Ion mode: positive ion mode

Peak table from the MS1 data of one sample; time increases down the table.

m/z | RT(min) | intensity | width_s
538.492 | 15.20 | 4.6e1 | 6
471.304 | 15.20 | 4.5e1 | 4
183.956 | 15.20 | 2.0e1 | 4
623.594 | 15.20 | 1.8e1 | 11
441.279 | 15.20 | 1.6e1 | 4
542.524 | 15.20 | 1.6e1 | 5
145.959 | 15.20 | 5.5e1 | 33
636.595 | 15.20 | 3.7e1 | 6
284.905 | 15.20 | 3.4e1 | 7
551.496 | 15.20 | 2.4e1 | 7
484.466 | 15.20 | 2.4e1 | 5
628.560 | 15.20 | 1.8e1 | 5
266.114 | 15.21 | 3.7e1 | 6
624.600 | 15.21 | 3.0e1 | 13
662.610 | 15.21 | 2.7e1 | 11
529.209 | 15.21 | 2.3e1 | 5
596.574 | 15.22 | 3.1e1 | 4
523.468 | 15.22 | 2.2e1 | 6
525.489 | 15.22 | 2.0e1 | 10
625.589 | 15.22 | 1.7e1 | 5
182.967 | 15.23 | 8.2e1 | 21
243.877 | 15.23 | 6.8e1 | 4
824.485 | 15.23 | 6.7e1 | 7
546.473 | 15.23 | 3.5e1 | 6
535.483 | 15.23 | 2.7e1 | 4
600.516 | 15.23 | 2.6e1 | 4
154.973 | 15.23 | 2.3e1 | 3
575.506 | 15.23 | 2.0e1 | 4
670.579 | 15.23 | 1.9e1 | 5
512.488 | 15.24 | 3.8e1 | 6
526.496 | 15.24 | 3.7e1 | 4
574.489 | 15.24 | 3.0e1 | 6
660.586 | 15.24 | 2.9e1 | 5
532.465 | 15.24 | 2.7e1 | 5
272.110 | 15.24 | 2.2e1 | 3
628.535 | 15.25 | 2.7e1 | 4
146.984 | 15.25 | 2.5e1 | 11
551.507 | 15.25 | 2.1e1 | 3
478.408 | 15.25 | 1.8e1 | 7
620.569 | 15.25 | 4.5e1 | 4
678.629 | 15.25 | 2.7e1 | 4
450.353 | 15.25 | 2.2e1 | 6
265.104 | 15.25 | 2.1e1 | 4
100.959 | 15.25 | 2.1e1 | 3
601.378 | 15.26 | 3.3e1 | 4
602.525 | 15.26 | 3.2e1 | 8
586.497 | 15.26 | 2.4e1 | 4
529.226 | 15.26 | 1.9e1 | 5
428.281 | 15.26 | 1.7e1 | 7
527.507 | 15.26 | 1.7e1 | 5
471.295 | 15.27 | 6.4e1 | 6
562.493 | 15.27 | 5.0e1 | 8
522.474 | 15.27 | 4.2e1 | 4
505.228 | 15.27 | 4.2e1 | 5
142.994 | 15.27 | 3.9e1 | 5
554.534 | 15.27 | 3.5e1 | 10
313.892 | 15.27 | 2.6e1 | 9
558.469 | 15.27 | 2.5e1 | 6
286.895 | 15.27 | 2.1e1 | 7
973.476 | 15.28 | 5.4e1 | 5
618.548 | 15.28 | 4.5e1 | 6
520.452 | 15.28 | 3.9e1 | 2
508.458 | 15.28 | 3.8e1 | 6
638.618 | 15.28 | 2.6e1 | 5
591.524 | 15.28 | 2.5e1 | 14
611.594 | 15.28 | 2.2e1 | 4
484.468 | 15.28 | 2.2e1 | 5
660.612 | 15.28 | 2.2e1 | 5
927.176 | 15.28 | 1.6e1 | 6
666.646 | 15.28 | 1.5e1 | 4
564.511 | 15.29 | 5.7e1 | 15
165.993 | 15.29 | 5.0e1 | 10
144.987 | 15.29 | 4.8e1 | 4
566.525 | 15.29 | 4.5e1 | 7
540.524 | 15.29 | 4.4e1 | 7
794.510 | 15.29 | 4.2e1 | 11
690.633 | 15.29 | 2.0e1 | 6
507.441 | 15.29 | 1.9e1 | 5
183.968 | 15.29 | 1.6e1 | 4
554.391 | 15.29 | 1.6e1 | 5
552.504 | 15.30 | 5.6e1 | 8
110.023 | 15.30 | 5.5e1 | 47
636.606 | 15.30 | 3.3e1 | 5
284.900 | 15.30 | 3.2e1 | 6
482.439 | 15.30 | 2.9e1 | 9
831.463 | 15.30 | 2.4e1 | 5
417.223 | 15.30 | 2.3e1 | 5
715.140 | 15.30 | 2.3e1 | 7
484.452 | 15.30 | 2.3e1 | 6
767.396 | 15.30 | 2.1e1 | 4
465.236 | 15.31 | 2.1e1 | 3
513.482 | 15.31 | 1.7e1 | 6
144.983 | 15.31 | 5.3e1 | 5
594.549 | 15.31 | 5.1e1 | 6
357.285 | 15.31 | 4.7e1 | 5
113.969 | 15.31 | 4.0e1 | 29
532.456 | 15.31 | 3.5e1 | 11
441.288 | 15.31 | 3.0e1 | 4
581.558 | 15.31 | 2.4e1 | 5
124.966 | 15.31 | 2.0e1 | 3
572.489 | 15.31 | 2.0e1 | 6
550.493 | 15.32 | 5.2e1 | 9
593.542 | 15.32 | 3.0e1 | 7
657.196 | 15.32 | 2.9e1 | 4
577.513 | 15.32 | 2.8e1 | 13
537.492 | 15.32 | 2.4e1 | 5
871.422 | 15.32 | 2.4e1 | 4
100.964 | 15.32 | 2.1e1 | 10
103.963 | 15.32 | 1.8e1 | 21
968.506 | 15.32 | 1.8e1 | 3
243.881 | 15.33 | 7.0e1 | 8
574.497 | 15.33 | 3.8e1 | 7
554.520 | 15.33 | 3.8e1 | 5
506.445 | 15.33 | 2.9e1 | 5
114.020 | 15.33 | 2.7e1 | 19
521.460 | 15.33 | 2.4e1 | 5
286.892 | 15.33 | 1.9e1 | 6
102.512 | 15.33 | 1.5e1 | 7
566.536 | 15.34 | 5.3e1 | 3
600.371 | 15.34 | 5.2e1 | 6
617.385 | 15.34 | 5.1e1 | 3
604.539 | 15.34 | 4.5e1 | 13
582.545 | 15.34 | 4.0e1 | 3
526.501 | 15.34 | 3.7e1 | 5
539.492 | 15.34 | 3.6e1 | 6
658.596 | 15.34 | 2.0e1 | 3
587.495 | 15.34 | 1.8e1 | 6
524.485 | 15.35 | 5.3e1 | 6
245.878 | 15.35 | 3.8e1 | 4
563.500 | 15.35 | 2.8e1 | 4
509.454 | 15.35 | 1.9e1 | 7
302.894 | 15.35 | 1.5e1 | 5
427.281 | 15.36 | 7.4e1 | 8
141.960 | 15.36 | 6.0e1 | 3
568.533 | 15.36 | 4.4e1 | 7
614.532 | 15.36 | 3.1e1 | 5
644.570 | 15.36 | 2.8e1 | 5
229.133 | 15.36 | 1.5e1 | 5
427.286 | 15.36 | 6.2e1 | 4
578.527 | 15.36 | 5.3e1 | 17
494.438 | 15.36 | 2.8e1 | 6
635.579 | 15.36 | 2.0e1 | 7
167.987 | 15.36 | 1.7e1 | 4
663.588 | 15.36 | 1.5e1 | 4
636.598 | 15.37 | 5.0e1 | 9
634.584 | 15.37 | 4.2e1 | 24
610.586 | 15.37 | 3.4e1 | 7
630.548 | 15.37 | 2.6e1 | 8
547.474 | 15.37 | 2.0e1 | 7
554.532 | 15.38 | 4.9e1 | 3
534.468 | 15.38 | 4.8e1 | 16
827.424 | 15.38 | 2.9e1 | 10
555.527 | 15.38 | 2.8e1 | 4
286.898 | 15.38 | 2.0e1 | 5
590.533 | 15.39 | 5.7e1 | 11
576.517 | 15.39 | 5.7e1 | 3
548.484 | 15.39 | 5.5e1 | 13
556.540 | 15.39 | 2.6e1 | 4
137.968 | 15.39 | 1.8e1 | 6
584.475 | 15.39 | 1.8e1 | 3
822.492 | 15.39 | 1.5e1 | 5
337.261 | 15.40 | 3.6e1 | 4
646.583 | 15.40 | 3.4e1 | 4
551.500 | 15.40 | 3.3e1 | 7
518.433 | 15.40 | 2.3e1 | 4
561.490 | 15.40 | 2.2e1 | 8
700.609 | 15.40 | 2.1e1 | 5
519.447 | 15.40 | 1.5e1 | 7
632.575 | 15.41 | 4.4e1 | 8
588.509 | 15.41 | 3.9e1 | 21
520.459 | 15.41 | 3.2e1 | 9
537.480 | 15.41 | 3.2e1 | 9
146.981 | 15.41 | 2.9e1 | 3
521.466 | 15.41 | 2.0e1 | 12
603.373 | 15.41 | 1.6e1 | 6
144.986 | 15.42 | 5.3e1 | 7
624.607 | 15.42 | 3.6e1 | 6
245.874 | 15.42 | 3.2e1 | 9
453.762 | 15.42 | 2.9e1 | 4
102.135 | 15.42 | 1.6e1 | 6
313.890 | 15.42 | 1.9e1 | 4
447.230 | 15.42 | 1.5e1 | 5
733.395 | 15.43 | 7.9e1 | 7
182.965 | 15.43 | 6.5e1 | 3
656.565 | 15.43 | 2.3e1 | 7
615.492 | 15.43 | 2.2e1 | 3
580.542 | 15.44 | 5.8e1 | 6
618.554 | 15.44 | 4.9e1 | 7
471.305 | 15.44 | 3.1e1 | 4
156.992 | 15.44 | 2.3e1 | 12
243.882 | 15.45 | 5.2e1 | 4
574.496 | 15.45 | 5.1e1 | 4
775.398 | 15.45 | 3.9e1 | 5
610.592 | 15.45 | 3.9e1 | 6
593.245 | 15.45 | 2.2e1 | 3
383.263 | 15.46 | 6.2e1 | 5
566.527 | 15.46 | 6.0e1 | 7
142.989 | 15.46 | 3.9e1 | 4
639.637 | 15.46 | 2.3e1 | 7
497.472 | 15.46 | 1.7e1 | 4
670.564 | 15.46 | 1.7e1 | 6
526.506 | 15.47 | 4.6e1 | 4
568.543 | 15.47 | 4.6e1 | 11
494.437 | 15.47 | 3.3e1 | 10
337.256 | 15.47 | 2.4e1 | 7
619.567 | 15.47 | 2.2e1 | 3
597.571 | 15.47 | 2.1e1 | 3
625.602 | 15.47 | 1.9e1 | 3
724.410 | 15.47 | 3.9e1 | 3
512.493 | 15.47 | 3.1e1 | 4
528.514 | 15.47 | 2.5e1 | 4
554.532 | 15.48 | 5.9e1 | 3
567.530 | 15.48 | 3.7e1 | 6
383.259 | 15.48 | 3.2e1 | 5
662.615 | 15.48 | 3.1e1 | 10
570.536 | 15.48 | 1.7e1 | 3
704.640 | 15.48 | 1.7e1 | 4
564.514 | 15.49 | 6.9e1 | 12
636.588 | 15.49 | 4.3e1 | 6
672.590 | 15.49 | 3.1e1 | 3
647.576 | 15.49 | 2.8e1 | 3
523.467 | 15.49 | 2.4e1 | 3
661.609 | 15.49 | 2.2e1 | 4
963.502 | 15.49 | 1.8e1 | 6
100.964 | 15.49 | 1.8e1 | 8
468.437 | 15.49 | 1.7e1 | 4
423.287 | 15.51 | 7.1e1 | 3
334.298 | 15.51 | 6.9e1 | 3
554.524 | 15.51 | 4.5e1 | 7
616.540 | 15.51 | 3.7e1 | 7
600.511 | 15.51 | 3.3e1 | 4
146.982 | 15.51 | 3.2e1 | 7
633.565 | 15.51 | 2.2e1 | 3
621.574 | 15.52 | 4.1e1 | 6
560.480 | 15.52 | 3.9e1 | 10
165.989 | 15.52 | 2.9e1 | 3
617.376 | 15.52 | 2.3e1 | 6
338.331 | 15.52 | 2.3e1 | 5
631.579 | 15.52 | 1.9e1 | 6
494.784 | 15.52 | 1.9e1 | 5
313.894 | 15.52 | 1.9e1 | 3
182.963 | 15.53 | 7.2e1 | 7
591.518 | 15.53 | 3.6e1 | 4
551.498 | 15.53 | 3.3e1 | 5
674.614 | 15.53 | 3.0e1 | 21
453.764 | 15.53 | 2.2e1 | 5
562.497 | 15.53 | 6.9e1 | 21
606.552 | 15.53 | 6.3e1 | 5
539.500 | 15.53 | 4.1e1 | 8
702.626 | 15.53 | 2.6e1 | 5
117.966 | 15.53 | 1.7e1 | 7
472.467 | 15.53 | 1.5e1 | 4
510.468 | 15.54 | 5.0e1 | 4
100.018 | 15.54 | 4.0e1 | 6
578.534 | 15.55 | 7.4e1 | 9
243.878 | 15.55 | 5.7e1 | 13
569.552 | 15.55 | 2.4e1 | 6
647.581 | 15.55 | 2.2e1 | 3
584.571 | 15.55 | 2.0e1 | 6
645.578 | 15.55 | 2.0e1 | 3
114.021 | 15.55 | 1.9e1 | 9
653.636 | 15.55 | 1.8e1 | 6
650.609 | 15.56 | 5.0e1 | 16
596.573 | 15.56 | 4.4e1 | 8
714.637 | 15.56 | 1.9e1 | 5
167.990 | 15.56 | 1.6e1 | 6
594.559 | 15.57 | 5.3e1 | 4
632.565 | 15.57 | 4.4e1 | 6
115.970 | 15.57 | 3.5e1 | 13
623.592 | 15.57 | 2.5e1 | 7
509.450 | 15.57 | 1.5e1 | 5
620.577 | 15.58 | 5.7e1 | 8
526.499 | 15.58 | 5.1e1 | 9
313.903 | 15.58 | 1.9e1 | 7
136.027 | 15.58 | 1.5e1 | 7
564.519 | 15.58 | 7.9e1 | 5
508.459 | 15.58 | 3.5e1 | 4
507.243 | 15.58 | 3.2e1 | 4
505.200 | 15.58 | 2.7e1 | 3
651.624 | 15.58 | 2.6e1 | 5
542.527 | 15.58 | 2.4e1 | 8
315.183 | 15.58 | 2.0e1 | 3
583.380 | 15.58 | 1.8e1 | 6
633.375 | 15.59 | 8.0e1 | 6
564.509 | 15.59 | 8.0e1 | 8
615.358 | 15.59 | 7.5e1 | 5
616.375 | 15.59 | 7.1e1 | 5
604.541 | 15.59 | 6.9e1 | 13
506.440 | 15.59 | 2.8e1 | 11
494.446 | 15.59 | 2.8e1 | 3
663.613 | 15.59 | 2.7e1 | 7
603.381 | 15.59 | 1.8e1 | 11
499.477 | 15.59 | 1.5e1 | 5
504.423 | 15.59 | 1.5e1 | 6
144.987 | 15.60 | 5.8e1 | 6
243.883 | 15.60 | 5.7e1 | 9
524.489 | 15.60 | 5.6e1 | 11
317.198 | 15.60 | 4.1e1 | 4
525.480 | 15.60 | 3.4e1 | 13
652.605 | 15.60 | 3.1e1 | 8
181.119 | 15.60 | 3.0e1 | 4
927.170 | 15.60 | 2.4e1 | 12
631.358 | 15.60 | 2.2e1 | 5
578.525 | 15.61 | 7.6e1 | 5
624.588 | 15.61 | 5.1e1 | 6
646.584 | 15.61 | 4.6e1 | 9
609.574 | 15.61 | 3.6e1 | 8
603.521 | 15.61 | 3.5e1 | 7
103.962 | 15.61 | 2.1e1 | 5
689.350 | 15.61 | 2.0e1 | 3
580.552 | 15.62 | 6.0e1 | 5
186.980 | 15.62 | 5.8e1 | 4
602.527 | 15.62 | 5.4e1 | 14
581.555 | 15.62 | 3.8e1 | 6
573.477 | 15.62 | 2.1e1 | 5
487.228 | 15.62 | 2.0e1 | 4
273.161 | 15.62 | 1.7e1 | 6
528.517 | 15.62 | 1.6e1 | 5
590.533 | 15.63 | 6.0e1 | 4
496.453 | 15.63 | 4.5e1 | 13
650.620 | 15.63 | 3.8e1 | 4
553.506 | 15.63 | 3.7e1 | 4
656.575 | 15.63 | 2.8e1 | 4
686.610 | 15.63 | 2.4e1 | 5
689.635 | 15.63 | 1.9e1 | 5
939.510 | 15.64 | 7.7e1 | 12
576.515 | 15.64 | 6.0e1 | 4
548.484 | 15.64 | 5.6e1 | 22
602.518 | 15.64 | 4.9e1 | 5
586.491 | 15.64 | 3.5e1 | 6
512.480 | 15.64 | 3.5e1 | 8
486.235 | 15.64 | 3.0e1 | 4
568.398 | 15.64 | 3.0e1 | 5
636.599 | 15.64 | 4.5e1 | 8
579.542 | 15.64 | 3.4e1 | 3
496.462 | 15.64 | 3.0e1 | 4
631.564 | 15.64 | 2.2e1 | 6
471.210 | 15.65 | 2.5e1 | 5
963.529 | 15.65 | 2.0e1 | 3
578.532 | 15.66 | 7.0e1 | 4
536.483 | 15.66 | 6.7e1 | 17
182.972 | 15.66 | 6.6e1 | 5
618.553 | 15.66 | 5.5e1 | 3
546.475 | 15.66 | 3.9e1 | 6
165.991 | 15.66 | 2.6e1 | 6
480.422 | 15.66 | 2.5e1 | 4
556.544 | 15.66 | 2.4e1 | 4
158.965 | 15.66 | 2.2e1 | 7
661.599 | 15.66 | 2.0e1 | 6
455.255 | 15.66 | 1.7e1 | 5
933.558 | 15.67 | 6.2e1 | 8
582.563 | 15.67 | 5.3e1 | 6
662.614 | 15.67 | 4.9e1 | 7
664.626 | 15.67 | 3.6e1 | 3
138.977 | 15.67 | 1.6e1 | 5
539.499 | 15.68 | 3.5e1 | 12
566.394 | 15.68 | 3.5e1 | 3
465.251 | 15.68 | 2.5e1 | 5
645.564 | 15.68 | 2.3e1 | 5
337.262 | 15.68 | 2.0e1 | 5
568.540 | 15.69 | 7.2e1 | 9
486.225 | 15.69 | 3.3e1 | 4
101.017 | 15.69 | 3.1e1 | 5
927.182 | 15.69 | 2.5e1 | 6
527.498 | 15.69 | 1.9e1 | 5
636.600 | 15.69 | 6.1e1 | 8
672.601 | 15.69 | 3.0e1 | 12
100.019 | 15.69 | 2.9e1 | 6
101.513 | 15.69 | 2.5e1 | 7
704.639 | 15.69 | 2.4e1 | 6
589.507 | 15.69 | 2.3e1 | 4
538.500 | 15.70 | 8.3e1 | 51
576.506 | 15.70 | 7.2e1 | 18
630.547 | 15.70 | 4.7e1 | 3
522.471 | 15.70 | 4.6e1 | 9
383.258 | 15.70 | 2.6e1 | 3
715.151 | 15.70 | 2.2e1 | 3
241.879 | 15.70 | 1.9e1 | 5
758.511 | 15.70 | 1.8e1 | 7
608.565 | 15.71 | 6.0e1 | 10
548.490 | 15.71 | 5.7e1 | 4
634.593 | 15.71 | 5.2e1 | 9
532.457 | 15.71 | 2.8e1 | 4
584.560 | 15.71 | 2.4e1 | 3
229.134 | 15.71 | 1.8e1 | 5
648.604 | 15.72 | 4.9e1 | 4
635.586 | 15.72 | 3.2e1 | 6
566.521 | 15.73 | 8.2e1 | 7
524.483 | 15.73 | 6.0e1 | 5
632.574 | 15.73 | 5.7e1 | 5
534.473 | 15.73 | 5.5e1 | 21
638.597 | 15.73 | 5.2e1 | 4
512.495 | 15.73 | 3.7e1 | 4
520.458 | 15.73 | 3.6e1 | 6
569.545 | 15.73 | 3.5e1 | 5
619.563 | 15.73 | 3.2e1 | 5
575.485 | 15.73 | 2.9e1 | 9
554.526 | 15.74 | 7.2e1 | 25
576.518 | 15.74 | 6.3e1 | 9
623.585 | 15.74 | 2.9e1 | 6
